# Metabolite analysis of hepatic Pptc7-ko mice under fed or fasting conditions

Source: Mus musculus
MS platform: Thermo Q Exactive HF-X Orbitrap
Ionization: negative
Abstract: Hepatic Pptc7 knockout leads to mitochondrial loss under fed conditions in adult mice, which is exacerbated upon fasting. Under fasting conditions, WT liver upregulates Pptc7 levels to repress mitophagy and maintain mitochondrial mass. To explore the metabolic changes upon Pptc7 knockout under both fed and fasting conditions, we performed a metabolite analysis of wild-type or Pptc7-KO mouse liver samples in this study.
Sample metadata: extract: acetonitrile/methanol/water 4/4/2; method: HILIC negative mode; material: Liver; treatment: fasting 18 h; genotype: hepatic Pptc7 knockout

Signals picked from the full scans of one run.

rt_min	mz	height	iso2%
9.33	114.9352	8.9e5	-
9.33	85.0032	8.8e5	-
9.34	90.0267	6.6e5	-
9.35	136.9902	8.6e5	-
9.35	140.9840	6.4e5	-
9.36	221.0661	1.8e6	-
9.39	146.0449	2.8e6	-
9.39	99.0077	1.0e6	-
9.39	360.1298	8.8e5	-
9.40	185.0213	4.5e6	-
9.40	262.0694	1.5e6	-
9.40	152.9949	9.9e5	-
9.42	140.9858	7.9e5	-
9.44	124.0063	8.8e5	-
9.44	219.9770	6.2e5	-
9.45	119.9459	8.1e5	-
9.45	166.0171	8.1e5	-
9.46	99.0077	1.3e6	-
9.47	145.0608	7.2e5	-
9.47	269.0752	6.1e5	-
9.48	114.9352	1.1e6	-
9.49	128.0707	1.7e6	-
9.49	141.0463	6.4e5	-
9.51	85.0032	7.4e5	-
9.51	140.9845	7.0e5	-
9.52	141.1265	5.7e5	-
9.54	145.0133	1.2e6	-
9.54	148.9692	8.1e5	-
9.54	124.0063	5.7e5	-
9.56	140.9856	7.2e5	-
9.57	286.9116	8.7e5	-
9.58	114.9352	1.4e6	-
9.58	167.9309	1.1e6	-
9.59	173.0923	1.1e6	-
9.61	120.0373	9.5e5	-
9.61	147.9620	5.3e5	-
9.62	173.0559	2.0e6	-
9.63	116.9714	5.7e5	-
9.64	124.0063	2.2e6	-
9.64	79.9563	1.5e6	-
